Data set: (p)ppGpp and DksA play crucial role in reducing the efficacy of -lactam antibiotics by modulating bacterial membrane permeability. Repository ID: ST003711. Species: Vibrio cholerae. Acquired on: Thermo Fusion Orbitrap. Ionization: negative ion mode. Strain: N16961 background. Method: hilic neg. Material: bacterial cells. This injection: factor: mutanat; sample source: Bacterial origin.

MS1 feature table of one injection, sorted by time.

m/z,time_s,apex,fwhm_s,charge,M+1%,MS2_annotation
309.1535,56,5.9e4,9,-,-,
275.1688,58,3.8e5,7,1,12,C14H27O3S-
134.8945,58,9.8e4,14,-,-,
719.4871,60,2.5e6,7,1,43,PG 32:1; C38H73O10P [M-H]-
745.5028,60,1.2e6,7,1,45,PG 34:2; C40H75O10P [M-H]-
717.4716,60,8.4e5,7,1,43,PG 32:2; C38H71O10P [M-H]-
691.4559,60,2.0e5,7,1,35,PG 30:1; C36H69O10P [M-H]-
248.0803,60,1.2e5,7,2,25,
112.9854,62,1.9e6,9,-,-,
323.2593,62,2.9e5,7,-,-,C20H35O3-
351.2905,62,2.0e5,7,-,-,C22H39O3-
253.2175,63,8.1e7,5,1,18,
255.2328,63,1.3e7,7,1,17,C16H31O2-
281.2487,63,7.6e6,7,1,20,C18H33O2-
283.2643,63,2.0e6,7,1,19,
251.2020,63,5.0e5,7,-,-,
507.4419,63,4.1e5,5,1,33,
279.2331,63,3.7e5,7,1,15,
126.9048,63,3.7e5,7,-,-,
337.1788,63,3.6e5,7,1,17,
611.5258,63,3.4e5,5,-,-,
299.2229,63,2.2e5,9,-,-,
68.9955,63,2.1e5,7,-,-,
656.5009,63,1.9e5,5,-,-,
269.2486,63,1.8e5,7,-,-,
267.2331,63,1.8e5,7,-,-,
353.2099,63,1.3e5,5,-,-,
291.1967,63,1.1e5,5,-,-,
757.1691,63,1.1e5,7,-,-,
239.1289,63,7.7e4,7,-,-,
379.2256,63,6.4e4,7,-,-,
296.2232,63,6.2e4,5,-,-,
295.2644,63,6.2e4,7,-,-,
227.2017,65,4.3e7,7,1,15,
374.2450,65,3.2e7,7,1,23,C21H32N3O3-
434.2661,65,3.1e7,7,1,25,
389.2910,65,1.1e7,7,1,22,
420.2505,65,6.3e6,9,1,23,C22H34N3O5-
269.2123,65,3.3e6,7,1,16,
417.3223,65,3.0e6,7,1,25,C23H45O6-
628.4695,65,2.7e6,5,1,40,
410.2217,65,2.4e6,9,1,23,
602.4540,65,2.2e6,7,1,35,
225.1862,65,1.9e6,7,1,16,C14H25O2-
417.2509,65,1.7e6,7,1,21,
375.2750,65,1.3e6,7,1,20,
365.2465,65,1.3e6,7,1,17,
667.4217,65,1.1e6,5,1,48,
390.2399,65,9.0e5,7,1,22,
351.1944,65,8.6e5,7,1,21,
301.1661,65,8.2e5,7,-,-,
361.1874,65,7.6e5,7,-,-,
583.4945,65,7.1e5,7,-,-,
271.2280,65,6.3e5,7,1,18,
325.1788,65,6.0e5,7,1,15,
297.2436,65,5.9e5,7,1,18,C18H33O3-
241.2175,65,5.4e5,7,1,18,C15H29O2-
347.1716,65,4.6e5,7,-,-,
393.2778,65,4.3e5,7,1,23,
403.3066,65,4.3e5,7,1,23,
785.4742,65,4.2e5,7,-,-,
372.2757,65,3.4e5,7,-,-,
630.4874,65,3.4e5,5,-,-,
481.4262,65,2.8e5,5,-,-,
749.4976,65,2.3e5,5,-,-,
233.1548,65,2.2e5,7,1,20,
337.1428,65,1.8e5,5,-,-,
277.1810,65,1.6e5,11,-,-,
313.0786,65,1.5e5,7,-,-,
295.2280,65,1.5e5,7,1,23,
305.1889,65,1.3e5,7,-,-,
400.3070,65,1.3e5,7,1,28,
239.2018,65,1.3e5,7,-,-,
787.4714,65,1.3e5,7,-,-,
335.2206,65,1.2e5,7,-,-,
254.2934,65,1.2e5,7,-,-,
213.1861,65,1.2e5,7,-,-,
327.1499,65,1.1e5,7,-,-,
252.1484,65,1.1e5,7,-,-,
223.1703,65,9.8e4,7,-,-,
809.5189,65,9.8e4,5,-,-,
273.2074,65,9.6e4,7,-,-,
519.3822,65,9.5e4,7,-,-,
205.1598,65,9.5e4,9,-,-,
408.2062,65,9.2e4,7,-,-,
211.1340,65,9.2e4,7,-,-,
247.1707,65,9.0e4,9,1,15,
309.2049,65,7.3e4,7,-,-,
473.2181,67,2.4e7,7,1,29,
459.2025,67,3.4e6,9,1,26,
449.1737,67,1.6e6,7,1,26,
456.2029,67,1.1e6,7,1,26,
641.4060,67,7.5e5,5,1,41,
199.1704,67,7.3e5,7,1,15,
239.0598,67,6.8e5,7,-,-,
293.1760,67,6.7e5,7,1,14,
241.1810,67,5.3e5,5,1,15,
361.2598,67,3.9e5,7,-,-,
243.1967,67,3.8e5,7,1,15,
137.0243,67,3.1e5,7,-,-,
197.1547,67,2.5e5,11,-,-,
223.0285,67,2.4e5,9,-,-,
267.1967,67,1.6e5,7,-,-,
299.2592,67,9.9e4,7,-,-,
240.0594,67,9.9e4,7,-,-,
179.0713,67,8.0e4,5,-,-,
515.2652,67,6.7e4,7,-,-,
270.2076,69,1.0e6,7,1,16,
215.1653,69,4.0e5,11,-,-,C12H23O3-
171.1389,69,1.5e5,7,-,-,
152.0352,69,1.1e5,11,-,-,
165.0408,70,4.2e5,7,-,-,
183.1026,70,3.6e5,7,-,-,C10H15O3-
151.0399,70,3.1e5,7,-,-,
437.2406,70,2.8e5,9,1,21,
157.1233,70,2.0e5,11,1,9,
233.0463,70,1.9e5,5,-,-,
213.1497,70,1.6e5,7,-,-,
182.0458,70,1.2e5,7,-,-,
225.0621,70,1.2e5,5,-,-,
489.2131,70,9.0e4,7,-,-,
139.1127,70,7.4e4,7,-,-,
163.0400,70,7.2e4,7,-,-,
267.1141,70,5.9e4,5,-,-,
483.2729,72,1.5e6,7,1,23,LPG 16:0; C22H45O9P [M-H]-
481.2573,72,1.0e6,7,1,24,LPG 16:1; C22H43O9P [M-H]-
509.2885,72,9.8e5,7,1,28,
129.0555,72,9.1e5,7,1,7,
121.0293,72,3.6e5,14,1,7,
144.0453,72,2.2e5,7,1,12,
253.1447,72,2.2e5,7,-,-,C14H21O4-
134.8945,72,2.1e5,9,-,-,
197.8079,72,1.2e5,9,-,-,
163.0763,72,1.0e5,7,-,-,
195.8108,72,9.7e4,5,-,-,
135.0450,72,7.6e4,7,-,-,
445.1869,72,7.2e4,7,-,-,
136.8916,72,6.9e4,9,-,-,
199.8050,72,6.1e4,7,-,-,
162.9398,74,1.4e5,7,-,-,
146.9658,74,1.3e5,7,-,-,
135.9208,74,1.1e5,9,-,-,
455.2418,74,8.8e4,7,-,-,
505.2082,74,6.5e4,9,-,-,
187.1339,74,6.5e4,7,-,-,
129.0919,76,6.0e4,11,-,-,
688.4927,78,1.3e6,7,1,41,
686.4769,78,1.1e6,7,1,41,
714.5082,78,9.3e5,5,1,43,PE 34:2; C39H74NO8P [M-H]-
115.0399,78,6.0e5,7,-,-,
285.1263,78,9.4e4,7,-,-,
149.0607,78,9.2e4,7,-,-,
247.0097,78,8.2e4,7,-,-,
450.2629,79,2.3e6,5,1,23,LPE 16:1; C21H42NO7P [M-H]-
452.2784,79,1.3e6,5,1,24,
478.2941,79,1.2e6,5,1,24,LPE 18:1; C23H46NO7P [M-H]-
165.0556,79,5.4e5,7,1,9,3-phenyllactic acid; C9H10O3 [M-H]-
424.2472,79,3.2e5,9,1,18,
131.0712,79,2.5e5,5,-,-,C6H11O3-
660.4614,79,2.3e5,7,1,42,
422.3278,79,2.3e5,5,-,-,C25H44NO4-
128.0174,79,1.9e5,5,1,8,
348.2757,79,1.9e5,5,-,-,C18H38NO5-
297.1345,79,1.7e5,5,-,-,C15H21O6-
171.1026,79,1.7e5,7,-,-,
357.1557,79,1.2e5,5,-,-,C17H25O8-
211.0105,79,1.0e5,5,-,-,
408.3121,79,8.0e4,5,-,-,
172.0073,79,7.9e4,5,-,-,
333.1113,79,7.3e4,5,-,-,
145.0505,79,7.3e4,7,-,-,
401.3023,79,6.9e4,5,-,-,
80.9166,79,6.7e4,9,-,-,
241.0732,79,6.4e4,5,-,-,
127.0399,81,2.5e5,7,-,-,C6H7O3-
229.0289,81,1.0e5,7,-,-,C8H9N2O4S-
78.9187,81,6.1e4,9,-,-,
713.4741,83,4.9e5,9,1,40,
149.0276,83,3.1e5,12,1,5,C5H9O3S-
217.0031,83,1.2e5,18,1,6,
737.5188,83,8.4e4,9,1,36,
740.4931,83,6.3e4,7,-,-,
243.1715,85,1.1e5,20,1,15,C12H23N2O3-
87.0086,86,1.8e5,16,-,-,
127.0011,88,7.9e4,27,-,-,
147.0661,90,1.7e5,16,1,7,C6H11O4-
354.1421,90,6.1e4,12,1,16,
132.9463,90,5.9e4,25,-,-,
128.9594,92,8.0e4,28,-,-,
118.9306,92,6.8e4,18,-,-,
125.0355,94,1.8e5,11,1,5,
138.0195,95,4.3e5,57,-,-,
116.9284,95,2.0e5,21,-,-,
255.8222,95,1.5e5,7,-,-,
197.8079,95,1.5e5,9,-,-,
257.8193,95,1.4e5,7,-,-,
195.8108,95,1.1e5,9,-,-,
153.8685,95,7.0e4,7,-,-,
199.8050,95,6.7e4,9,-,-,
293.0548,97,2.5e5,16,1,11,
